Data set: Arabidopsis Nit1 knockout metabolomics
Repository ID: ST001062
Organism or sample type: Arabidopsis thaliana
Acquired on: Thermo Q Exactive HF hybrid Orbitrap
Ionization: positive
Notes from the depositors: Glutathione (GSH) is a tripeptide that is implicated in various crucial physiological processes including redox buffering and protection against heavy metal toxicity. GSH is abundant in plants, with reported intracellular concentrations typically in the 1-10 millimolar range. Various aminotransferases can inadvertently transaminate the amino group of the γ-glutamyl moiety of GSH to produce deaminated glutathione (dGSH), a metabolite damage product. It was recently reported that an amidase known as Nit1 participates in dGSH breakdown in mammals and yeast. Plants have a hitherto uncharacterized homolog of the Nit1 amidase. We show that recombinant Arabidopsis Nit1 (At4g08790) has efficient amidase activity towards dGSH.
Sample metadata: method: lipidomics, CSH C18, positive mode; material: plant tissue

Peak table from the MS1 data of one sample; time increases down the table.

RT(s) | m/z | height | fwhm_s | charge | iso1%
339 | 765.6186 | 6.8e5 | 5 | 1 | 60
339 | 434.8254 | 5.9e5 | 3 | 2 | 58
339 | 582.5106 | 5.5e5 | 4 | 1 | 32
339 | 191.0707 | 5.5e5 | 7 | - | -
340 | 805.6120 | 2.3e6 | 4 | 1 | 64
340 | 619.5304 | 1.7e6 | 3 | 1 | 47
340 | 414.3736 | 1.3e6 | 3 | 1 | 33
340 | 826.6402 | 8.4e5 | 3 | 1 | 37
340 | 763.6764 | 5.4e5 | 4 | 1 | 46
340 | 563.5199 | 5.1e5 | 3 | 1 | 41
340 | 662.5876 | 5.1e5 | 6 | 1 | 62
341 | 629.5668 | 4.3e6 | 4 | 1 | 52
341 | 669.5595 | 3.1e6 | 4 | 1 | 45
341 | 664.6041 | 3.0e6 | 4 | 1 | 49
341 | 692.6371 | 1.3e6 | 4 | 1 | 53
341 | 300.1450 | 1.2e6 | 60 | - | -
341 | 478.3900 | 8.0e5 | 15 | - | -
341 | 929.6179 | 6.9e5 | 4 | 1 | 71
341 | 656.5838 | 6.8e5 | 4 | 1 | 44
341 | 685.5572 | 6.1e5 | 3 | 1 | 42
342 | 366.2644 | 1.5e6 | 37 | - | -
342 | 301.1414 | 3.5e6 | 7 | 1 | 19
342 | 905.5803 | 2.4e6 | 3 | 1 | 56
342 | 413.2669 | 8.9e5 | 7 | - | -
342 | 436.3428 | 8.6e5 | 15 | - | -
342 | 767.6560 | 6.8e5 | 4 | - | -
343 | 891.5283 | 4.4e6 | 4 | 1 | 77
343 | 829.5818 | 2.3e6 | 4 | 1 | 51
343 | 550.4476 | 1.2e6 | 3 | 1 | 31
343 | 774.2549 | 1.1e6 | 3 | 1 | 66
343 | 824.6255 | 1.0e6 | 5 | 1 | 60
343 | 627.5514 | 7.9e5 | 8 | - | -
343 | 913.5109 | 6.6e5 | 3 | 1 | 92
343 | 667.5451 | 5.9e5 | 4 | 1 | 45
343 | 533.4212 | 5.1e5 | 4 | 1 | 49
344 | 214.1057 | 5.3e5 | 13 | - | -
345 | 812.6935 | 4.8e6 | 4 | 1 | 62
345 | 766.6532 | 1.4e6 | 6 | - | -
345 | 814.6312 | 2.9e6 | 6 | 1 | 49
345 | 767.6317 | 2.7e6 | 3 | 1 | 53
